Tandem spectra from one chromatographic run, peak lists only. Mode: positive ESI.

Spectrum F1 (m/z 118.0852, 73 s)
m=99.949 h=12
m=107.514 h=25
m=118.086 h=100

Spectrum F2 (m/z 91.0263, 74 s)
m=77.984 h=38
m=79.019 h=75
m=88.026 h=100
m=88.115 h=9

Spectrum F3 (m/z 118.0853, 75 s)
m=108.996 h=31
m=109.526 h=23
m=110.041 h=4
m=118.087 h=100

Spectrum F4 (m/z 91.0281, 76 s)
m=79.023 h=75
m=88.025 h=100
m=89.021 h=57

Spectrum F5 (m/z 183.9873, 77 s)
m=84.953 h=20
m=97.969 h=59
m=107.052 h=26
m=110.137 h=5
m=113.963 h=46
m=115.974 h=18
m=121.095 h=15
m=122.063 h=23
m=123.051 h=29
m=123.120 h=15
m=131.980 h=30
m=141.960 h=100
m=141.981 h=30
m=143.986 h=17
m=147.985 h=29
m=159.971 h=87
m=161.970 h=30
m=162.011 h=22
m=165.085 h=15
m=167.032 h=29
m=174.986 h=30
m=177.980 h=29

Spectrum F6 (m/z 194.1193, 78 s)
m=93.070 h=33
m=109.092 h=25
m=126.047 h=23
m=130.972 h=11
m=131.973 h=19
m=134.979 h=28
m=152.945 h=35
m=154.098 h=16
m=166.981 h=19
m=172.850 h=10
m=194.120 h=100

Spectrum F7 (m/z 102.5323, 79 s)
m=79.018 h=73
m=84.957 h=50
m=88.024 h=100
m=91.028 h=27
m=97.027 h=54
m=100.034 h=18

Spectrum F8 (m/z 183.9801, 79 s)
m=97.970 h=80
m=98.970 h=25
m=99.082 h=26
m=115.966 h=25
m=115.985 h=39
m=120.915 h=22
m=123.082 h=30
m=125.032 h=26
m=125.062 h=27
m=125.987 h=32
m=137.091 h=25
m=139.084 h=24
m=140.999 h=40
m=141.958 h=81
m=143.955 h=22
m=143.997 h=30
m=145.959 h=24
m=148.976 h=27
m=153.061 h=29
m=155.000 h=33
m=156.966 h=28
m=159.968 h=100
m=161.971 h=30
m=162.110 h=28
m=165.093 h=26
m=178.982 h=32
m=179.981 h=25
m=180.016 h=36

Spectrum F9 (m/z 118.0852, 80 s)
m=117.086 h=11
m=118.089 h=100
m=118.155 h=19

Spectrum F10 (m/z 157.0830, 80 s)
m=95.091 h=38
m=106.985 h=38
m=107.996 h=19
m=111.982 h=22
m=115.955 h=18
m=116.978 h=41
m=134.059 h=35
m=138.064 h=36
m=139.974 h=25
m=157.081 h=100

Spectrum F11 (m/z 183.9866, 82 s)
m=84.959 h=39
m=97.072 h=53
m=97.968 h=100
m=100.927 h=51
m=109.088 h=56
m=112.982 h=41
m=113.963 h=54
m=115.981 h=29
m=116.974 h=46
m=125.986 h=34
m=136.928 h=37
m=137.096 h=34
m=141.959 h=69
m=143.990 h=45
m=147.041 h=55
m=159.968 h=50
m=160.973 h=38
m=162.002 h=47
m=177.989 h=34
m=179.011 h=44

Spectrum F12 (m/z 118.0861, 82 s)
m=96.992 h=22
m=99.474 h=2
m=106.502 h=20
m=107.516 h=22
m=107.542 h=13
m=118.084 h=100

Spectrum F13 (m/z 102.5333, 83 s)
m=78.995 h=13
m=79.017 h=91
m=82.031 h=27
m=84.962 h=49
m=88.023 h=100
m=96.939 h=14
m=97.028 h=65
m=97.989 h=20
m=100.030 h=36

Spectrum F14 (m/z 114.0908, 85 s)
m=112.500 h=33
m=114.094 h=100

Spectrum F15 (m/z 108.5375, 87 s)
m=86.918 h=10
m=87.001 h=100
m=100.132 h=29

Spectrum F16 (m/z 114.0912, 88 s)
m=89.526 h=21
m=114.092 h=100

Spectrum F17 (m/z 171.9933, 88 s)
m=88.946 h=72
m=122.015 h=62
m=131.941 h=55
m=131.998 h=45
m=141.013 h=61
m=143.998 h=49
m=147.942 h=41
m=150.011 h=72
m=153.991 h=46
m=155.116 h=100

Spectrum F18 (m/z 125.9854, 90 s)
m=84.963 h=100
m=110.973 h=52

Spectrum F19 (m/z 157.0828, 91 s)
m=94.994 h=27
m=97.031 h=67
m=98.983 h=25
m=104.963 h=21
m=105.103 h=12
m=106.984 h=64
m=111.075 h=30
m=111.109 h=59
m=113.039 h=55
m=116.974 h=40
m=117.036 h=36
m=128.964 h=79
m=133.964 h=54
m=157.082 h=100

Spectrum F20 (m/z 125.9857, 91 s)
m=84.960 h=100
m=113.981 h=45
m=125.984 h=59

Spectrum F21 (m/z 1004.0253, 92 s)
m=261.749 h=11
m=267.124 h=20
m=329.193 h=32
m=380.103 h=27
m=414.261 h=34
m=432.135 h=22
m=451.932 h=21
m=469.003 h=36
m=515.561 h=27
m=571.751 h=19
m=592.088 h=31
m=616.505 h=13
m=630.638 h=13
m=670.440 h=24
m=733.984 h=26
m=769.992 h=32
m=772.620 h=28
m=851.600 h=26
m=910.773 h=19
m=913.421 h=16
m=922.177 h=12
m=943.872 h=20
m=943.978 h=100
m=944.245 h=22
m=944.532 h=17
m=944.965 h=37
m=945.956 h=22
m=962.079 h=30

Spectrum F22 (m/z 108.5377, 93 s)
m=78.002 h=100
m=78.060 h=46
m=78.079 h=21
m=87.007 h=74
m=88.003 h=61
m=106.028 h=79

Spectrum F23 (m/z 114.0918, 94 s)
m=88.022 h=29
m=97.025 h=28
m=99.025 h=36
m=114.091 h=100

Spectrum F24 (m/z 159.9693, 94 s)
m=97.062 h=19
m=97.967 h=25
m=114.972 h=17
m=115.983 h=24
m=116.864 h=6
m=131.980 h=27
m=141.955 h=31
m=142.091 h=25
m=146.959 h=20
m=150.133 h=30
m=159.968 h=100

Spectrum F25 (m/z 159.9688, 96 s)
m=84.959 h=35
m=87.105 h=43
m=95.085 h=39
m=97.967 h=100
m=115.983 h=43
m=117.961 h=39
m=118.062 h=32
m=123.087 h=41
m=124.964 h=41
m=125.988 h=50
m=141.955 h=78
m=143.072 h=37

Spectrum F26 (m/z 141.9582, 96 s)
m=82.032 h=35
m=85.034 h=23
m=97.970 h=100
m=113.968 h=23
m=117.965 h=26
m=123.058 h=28
m=131.968 h=29
m=140.037 h=27

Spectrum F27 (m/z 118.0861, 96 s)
m=74.951 h=14
m=88.026 h=23
m=95.030 h=16
m=108.017 h=19
m=118.084 h=100

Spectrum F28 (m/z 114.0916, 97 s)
m=77.118 h=3
m=91.022 h=26
m=114.089 h=100

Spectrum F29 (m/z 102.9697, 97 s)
m=79.016 h=100
m=84.961 h=17
m=88.022 h=94
m=90.021 h=25
m=90.106 h=13
m=97.028 h=94
m=100.031 h=27

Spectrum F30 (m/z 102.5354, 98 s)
m=78.951 h=9
m=79.017 h=49
m=83.943 h=12
m=84.962 h=17
m=88.023 h=100
m=89.020 h=29
m=91.023 h=12
m=93.919 h=5
m=97.028 h=42
m=100.030 h=30

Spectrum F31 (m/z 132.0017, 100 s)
m=84.959 h=57
m=104.008 h=40
m=113.965 h=100
m=115.085 h=46

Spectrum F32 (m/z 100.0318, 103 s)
m=79.016 h=80
m=82.932 h=76
m=88.022 h=100
m=97.032 h=60

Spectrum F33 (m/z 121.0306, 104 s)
m=84.960 h=80
m=88.024 h=89
m=94.097 h=21
m=97.027 h=100
m=102.034 h=86
m=102.968 h=84
m=106.033 h=100
m=116.008 h=77

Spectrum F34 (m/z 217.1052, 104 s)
m=97.098 h=56
m=129.975 h=39
m=141.105 h=45
m=148.993 h=51
m=152.989 h=34
m=156.142 h=60
m=166.044 h=56
m=166.144 h=23
m=174.978 h=59
m=176.951 h=47
m=177.004 h=38
m=187.999 h=45
m=191.026 h=100
m=201.014 h=61
m=212.997 h=49
m=217.101 h=39

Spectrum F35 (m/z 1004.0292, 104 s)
m=367.787 h=23
m=423.505 h=24
m=501.009 h=11
m=571.866 h=20
m=581.226 h=17
m=663.156 h=18
m=712.828 h=15
m=721.270 h=23
m=723.209 h=21
m=778.228 h=23
m=793.088 h=15
m=825.964 h=16
m=827.736 h=38
m=878.506 h=16
m=921.990 h=16
m=923.415 h=7
m=941.827 h=19
m=944.008 h=100
m=944.184 h=19
m=944.324 h=6
m=944.703 h=5
m=945.002 h=23
m=945.968 h=26
m=946.011 h=16

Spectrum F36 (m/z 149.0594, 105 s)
m=84.962 h=57
m=87.044 h=41
m=118.945 h=48
m=132.001 h=100

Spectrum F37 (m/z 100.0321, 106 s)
m=79.018 h=56
m=88.021 h=100
m=97.024 h=56
m=97.985 h=35

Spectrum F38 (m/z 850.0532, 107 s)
m=181.057 h=53
m=242.157 h=42
m=245.932 h=50
m=249.940 h=27
m=258.955 h=47
m=314.941 h=29
m=341.904 h=25
m=363.007 h=67
m=365.982 h=47
m=389.928 h=31
m=401.977 h=45
m=411.926 h=33
m=439.997 h=27
m=467.759 h=27
m=487.324 h=31
m=543.939 h=37
m=584.984 h=24
m=585.883 h=38
m=610.994 h=33
m=616.624 h=35
m=626.954 h=43
m=684.081 h=35
m=727.020 h=47
m=808.003 h=100
m=808.094 h=34
m=808.994 h=25
m=813.125 h=18
m=816.718 h=22

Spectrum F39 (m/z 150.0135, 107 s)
m=90.973 h=47
m=91.056 h=38
m=97.025 h=36
m=97.952 h=16
m=99.003 h=33
m=117.071 h=18
m=119.034 h=37
m=132.002 h=44
m=150.014 h=100

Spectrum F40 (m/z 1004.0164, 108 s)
m=337.110 h=19
m=339.853 h=9
m=394.045 h=30
m=441.926 h=33
m=497.851 h=8
m=499.467 h=32
m=590.015 h=24
m=623.272 h=26
m=655.622 h=23
m=668.701 h=35
m=684.539 h=14
m=751.984 h=15
m=786.887 h=11
m=803.586 h=20
m=910.054 h=22
m=922.021 h=31
m=943.091 h=20
m=943.836 h=27
m=943.996 h=100
m=944.099 h=20
m=944.995 h=24
m=946.892 h=5
m=949.671 h=16
m=950.946 h=26
m=964.227 h=15

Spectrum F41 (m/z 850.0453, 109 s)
m=173.996 h=46
m=190.033 h=6
m=197.015 h=39
m=207.065 h=50
m=236.961 h=33
m=276.841 h=41
m=365.089 h=60
m=403.964 h=25
m=422.434 h=36
m=432.917 h=29
m=479.053 h=44
m=543.966 h=33
m=563.983 h=42
m=589.262 h=49
m=654.965 h=36
m=664.826 h=44
m=676.005 h=36
m=684.534 h=28
m=701.984 h=32
m=743.022 h=41
m=749.996 h=50
m=808.013 h=100
m=808.796 h=8
m=808.986 h=52
m=809.576 h=18
m=809.995 h=26
m=844.469 h=50
m=850.044 h=66

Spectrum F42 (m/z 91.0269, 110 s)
m=79.017 h=100
m=80.497 h=10
m=88.024 h=64

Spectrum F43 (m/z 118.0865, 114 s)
m=76.041 h=35
m=101.063 h=40
m=115.034 h=45
m=118.083 h=100

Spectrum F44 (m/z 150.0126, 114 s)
m=88.027 h=35
m=89.062 h=36
m=129.016 h=43
m=132.003 h=47
m=147.963 h=17
m=150.013 h=100

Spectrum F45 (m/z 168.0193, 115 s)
m=82.029 h=35
m=84.958 h=100
m=87.960 h=17
m=107.961 h=43
m=125.062 h=22
m=125.983 h=29
m=126.992 h=50
m=130.956 h=24
m=144.011 h=44
m=149.015 h=34
m=149.097 h=16
m=151.013 h=14

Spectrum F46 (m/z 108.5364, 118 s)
m=97.513 h=12
m=98.514 h=100

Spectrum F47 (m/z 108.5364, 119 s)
m=88.026 h=100
m=96.012 h=70
m=97.029 h=77
m=102.970 h=85

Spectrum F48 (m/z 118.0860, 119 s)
m=88.123 h=5
m=102.016 h=28
m=113.962 h=26
m=118.084 h=100

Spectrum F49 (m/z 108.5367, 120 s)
m=87.003 h=76
m=88.024 h=79
m=88.039 h=21
m=96.012 h=64
m=97.027 h=100
m=100.136 h=16
m=100.851 h=29

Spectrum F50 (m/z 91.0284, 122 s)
m=79.014 h=27
m=79.113 h=16
m=80.420 h=7
m=88.024 h=100
m=88.530 h=31

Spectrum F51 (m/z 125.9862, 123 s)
m=84.958 h=38
m=98.999 h=39
m=102.972 h=100
m=106.100 h=10
m=120.981 h=44

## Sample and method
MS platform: maXis
Run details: run type: blank; method: C18 reverse phase, ESI positive, maXis Impact HD
Project: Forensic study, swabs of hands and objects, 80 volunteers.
